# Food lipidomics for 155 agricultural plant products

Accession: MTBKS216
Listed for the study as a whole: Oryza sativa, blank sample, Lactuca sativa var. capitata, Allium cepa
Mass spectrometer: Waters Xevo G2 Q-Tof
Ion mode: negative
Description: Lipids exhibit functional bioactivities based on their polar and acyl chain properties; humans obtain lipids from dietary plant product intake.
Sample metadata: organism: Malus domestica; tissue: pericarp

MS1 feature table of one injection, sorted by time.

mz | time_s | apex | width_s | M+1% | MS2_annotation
197.804 | 337 | 6.2e2 | 4 | - |
594.449 | 338 | 7.2e2 | 2 | - |
881.657 | 339 | 1.3e3 | 4 | - |
158.975 | 339 | 1.1e3 | 20 | - |
882.663 | 340 | 6.3e2 | 2 | - |
726.625 | 341 | 1.4e3 | 3 | - |
743.616 | 342 | 1.0e3 | 3 | - |
716.597 | 342 | 7.6e2 | 3 | - |
955.736 | 343 | 7.0e2 | 3 | - |
395.390 | 345 | 7.0e3 | 5 | - |
180.838 | 345 | 1.3e3 | 5 | - |
587.473 | 345 | 1.1e3 | 6 | - |
423.421 | 346 | 8.5e4 | 5 | 32 | C28H55O2-
847.851 | 346 | 5.2e3 | 4 | 56 |
523.347 | 346 | 2.2e3 | 5 | 52 |
916.712 | 346 | 1.4e3 | 4 | 45 |
906.686 | 346 | 9.5e2 | 6 | - |
491.411 | 346 | 9.4e2 | 6 | 40 |
115.001 | 346 | 8.7e2 | 3 | - |
951.869 | 346 | 6.3e2 | 3 | - |
180.841 | 347 | 1.2e3 | 5 | - |
584.268 | 348 | 7.7e2 | 6 | - |
586.262 | 348 | 6.6e2 | 6 | - |
812.613 | 348 | 9.7e2 | 4 | 36 |
495.477 | 350 | 2.3e3 | 3 | 25 |
545.461 | 350 | 4.1e3 | 5 | 40 |
692.535 | 353 | 6.2e2 | 4 | - |
691.534 | 354 | 1.3e3 | 3 | - |
158.975 | 355 | 1.1e3 | 10 | - |
717.583 | 355 | 1.0e3 | 5 | 51 |
901.655 | 356 | 7.8e2 | 1 | - |
710.627 | 356 | 7.1e2 | 4 | 42 |
700.599 | 356 | 6.8e2 | 2 | - |
873.635 | 356 | 1.7e3 | 7 | 50 |
883.669 | 357 | 6.3e3 | 5 | 53 |
873.643 | 357 | 1.4e3 | 4 | 62 |
900.663 | 357 | 8.5e2 | 7 | - |
601.485 | 359 | 1.5e4 | 5 | 42 |
551.506 | 359 | 2.0e3 | 4 | 29 |
1027.749 | 359 | 1.3e3 | 4 | - |
875.641 | 359 | 1.0e3 | 5 | - |
555.446 | 361 | 1.9e3 | 7 | 50 |
827.633 | 362 | 8.4e2 | 8 | - |
437.437 | 363 | 1.2e4 | 5 | 30 |
423.423 | 363 | 9.2e2 | 8 | 32 |
826.638 | 363 | 8.3e2 | 7 | - |
559.474 | 366 | 1.0e5 | 5 | 39 | C36H63O4-
719.456 | 366 | 7.7e3 | 4 | 55 |
176.844 | 366 | 2.4e3 | 8 | - |
1119.957 | 366 | 2.1e3 | 4 | 69 |
622.469 | 367 | 1.0e4 | 4 | 36 |
178.843 | 367 | 3.8e3 | 8 | - |
180.842 | 367 | 2.2e3 | 7 | - |
100.934 | 367 | 1.5e3 | 11 | 14 |
764.608 | 367 | 1.5e3 | 10 | 52 |
597.448 | 367 | 1.3e3 | 5 | - |
133.015 | 367 | 1.2e3 | 7 | - |
596.457 | 367 | 7.9e2 | 5 | - |
869.560 | 368 | 3.2e3 | 5 | 57 |
109.040 | 368 | 7.3e2 | 4 | - |
219.846 | 369 | 6.4e2 | 7 | - |
455.431 | 370 | 9.8e2 | 5 | - |
860.676 | 370 | 7.9e2 | 4 | - |
1003.745 | 371 | 1.4e3 | 5 | 76 |
859.665 | 372 | 1.5e3 | 4 | - |
1029.765 | 374 | 1.2e3 | 5 | - |
559.476 | 375 | 7.6e2 | 7 | - | C36H63O4-
1030.770 | 375 | 9.3e2 | 5 | - |
693.585 | 375 | 9.6e2 | 6 | 46 |
423.420 | 376 | 1.3e3 | 5 | - |
100.931 | 376 | 1.2e3 | 6 | - |
765.605 | 378 | 7.2e2 | 2 | - |
903.911 | 379 | 6.4e3 | 4 | 61 |
719.600 | 379 | 2.1e3 | 5 | 48 |
551.380 | 379 | 2.0e3 | 4 | 45 |
641.516 | 379 | 1.7e3 | 4 | 46 |
497.456 | 379 | 1.4e3 | 3 | - |
1172.061 | 379 | 1.1e3 | 3 | 88 |
552.379 | 379 | 9.4e2 | 6 | - |
695.466 | 379 | 7.1e2 | 9 | - |
451.452 | 380 | 9.5e4 | 5 | 35 |
614.293 | 380 | 7.9e2 | 8 | - |
299.201 | 380 | 6.6e2 | 12 | - |
638.391 | 380 | 6.4e2 | 5 | - |
612.298 | 381 | 1.1e3 | 4 | - |
1005.759 | 386 | 1.0e3 | 5 | - |
195.811 | 387 | 8.3e2 | 3 | - |
100.933 | 388 | 1.4e3 | 13 | - |
719.594 | 388 | 8.0e2 | 4 | - |
158.976 | 388 | 1.4e3 | 9 | - |
1006.766 | 388 | 7.6e2 | 6 | - |
579.537 | 389 | 1.1e3 | 3 | - |
176.844 | 389 | 1.4e3 | 8 | - |
867.749 | 389 | 7.8e2 | 5 | - |
868.751 | 390 | 8.0e2 | 3 | - |
180.840 | 392 | 7.3e2 | 9 | - |
583.474 | 392 | 3.6e3 | 5 | 41 |
109.040 | 395 | 7.8e2 | 4 | - |
887.698 | 400 | 6.5e2 | 4 | - |
483.459 | 401 | 9.5e2 | 6 | - |
133.014 | 402 | 7.6e2 | 2 | - |
721.611 | 407 | 8.3e2 | 2 | 44 |
721.619 | 408 | 1.0e3 | 2 | 36 |
197.808 | 408 | 6.8e2 | 8 | - |
299.201 | 408 | 7.0e2 | 5 | - |
133.015 | 409 | 8.1e2 | 12 | - |
585.455 | 411 | 6.3e2 | 3 | 45 |
195.811 | 411 | 7.1e2 | 4 | - |
180.840 | 411 | 9.9e2 | 8 | - |
559.438 | 412 | 5.5e3 | 5 | 42 |
178.842 | 413 | 2.0e3 | 28 | - |
180.837 | 417 | 6.1e2 | 5 | - |
895.778 | 417 | 1.3e3 | 4 | - |
133.013 | 418 | 7.7e2 | 3 | - |
896.778 | 418 | 7.6e2 | 5 | 36 |
133.015 | 421 | 7.4e2 | 5 | - |
863.787 | 421 | 6.7e2 | 5 | - |
864.789 | 423 | 7.2e2 | 4 | - |
1015.785 | 424 | 7.7e2 | 5 | - |
1015.774 | 425 | 9.5e2 | 3 | 60 |
176.843 | 426 | 1.1e3 | 25 | - |
573.455 | 427 | 9.5e2 | 5 | - |
176.841 | 430 | 1.3e3 | 3 | - |
144.881 | 430 | 6.8e2 | 2 | - |
100.933 | 431 | 1.4e3 | 26 | - |
180.843 | 435 | 7.6e2 | 3 | - |
831.669 | 436 | 7.1e2 | 2 | - |
133.014 | 436 | 1.1e3 | 2 | - |
749.641 | 437 | 6.8e2 | 4 | 63 |
821.734 | 438 | 8.3e2 | 4 | - |
180.839 | 438 | 7.3e2 | 2 | - |
587.469 | 441 | 2.2e4 | 5 | 43 |
923.802 | 444 | 8.9e2 | 5 | - |
133.017 | 445 | 9.1e2 | 3 | - |
891.822 | 448 | 8.5e2 | 2 | 56 |
849.762 | 451 | 6.7e2 | 1 | - |
197.805 | 452 | 6.3e2 | 2 | - |
109.040 | 452 | 7.6e2 | 4 | - |
299.205 | 453 | 6.4e2 | 4 | - |
176.843 | 455 | 1.1e3 | 18 | - |
299.200 | 455 | 6.4e2 | 4 | - |
320.715 | 455 | 6.4e2 | 3 | - |
133.013 | 456 | 6.4e2 | 6 | - |
158.975 | 457 | 1.1e3 | 13 | - |
115.003 | 459 | 7.7e2 | 1 | - |
176.841 | 461 | 9.5e2 | 3 | - |
299.201 | 463 | 8.6e2 | 4 | - |
109.040 | 464 | 7.4e2 | 8 | - |
850.776 | 465 | 1.6e3 | 4 | 58 |
777.668 | 466 | 1.0e3 | 2 | - |
849.773 | 466 | 2.2e3 | 5 | - |
777.679 | 466 | 8.3e2 | 6 | - |
320.723 | 467 | 6.6e2 | 2 | - |
748.620 | 472 | 4.4e3 | 6 | 59 |
133.012 | 473 | 9.7e2 | 1 | - |
180.840 | 473 | 8.7e2 | 7 | - |
877.806 | 478 | 6.5e2 | 3 | - |
109.043 | 479 | 7.2e2 | 3 | - |
299.200 | 481 | 8.7e2 | 3 | - |
109.038 | 482 | 1.0e3 | 3 | - |
299.204 | 483 | 6.8e2 | 2 | - |
197.804 | 483 | 7.8e2 | 2 | - |
158.976 | 487 | 1.0e3 | 14 | 19 |
299.201 | 488 | 6.9e2 | 10 | - |
180.840 | 488 | 1.1e3 | 6 | - |
176.843 | 490 | 1.2e3 | 21 | - |
877.805 | 491 | 1.7e3 | 5 | 61 |
805.704 | 491 | 8.6e2 | 3 | - |
100.938 | 492 | 6.4e2 | 2 | - |
806.712 | 492 | 7.2e2 | 2 | - |
805.713 | 493 | 1.4e3 | 3 | - |
109.039 | 496 | 7.4e2 | 1 | - |
197.808 | 497 | 6.8e2 | 4 | - |
100.933 | 498 | 1.3e3 | 8 | - |
158.977 | 500 | 8.8e2 | 2 | - |
176.845 | 505 | 1.3e3 | 5 | - |
158.974 | 505 | 1.1e3 | 4 | - |
299.202 | 506 | 8.0e2 | 5 | - |
109.039 | 509 | 6.1e2 | 8 | - |
176.843 | 509 | 1.1e3 | 8 | - |
180.840 | 509 | 1.0e3 | 10 | - |
299.204 | 516 | 8.1e2 | 4 | - |
299.201 | 520 | 8.9e2 | 6 | - |
158.972 | 521 | 8.3e2 | 2 | - |
695.468 | 521 | 9.7e2 | 2 | - |
833.747 | 521 | 8.0e2 | 5 | - |
178.842 | 522 | 2.6e3 | 7 | - |
834.748 | 522 | 6.8e2 | 3 | - |
197.806 | 522 | 6.4e2 | 5 | - |
180.840 | 523 | 1.4e3 | 7 | - |
158.975 | 524 | 8.2e2 | 4 | - |
219.846 | 524 | 7.3e2 | 6 | - |
176.843 | 525 | 1.8e3 | 8 | - |
133.014 | 525 | 7.5e2 | 8 | - |
158.976 | 533 | 1.1e3 | 6 | - |
109.041 | 534 | 7.0e2 | 8 | - |
176.844 | 535 | 9.9e2 | 3 | - |
299.203 | 536 | 7.1e2 | 8 | - |
180.838 | 536 | 6.3e2 | 3 | - |
176.846 | 539 | 1.1e3 | 13 | - |
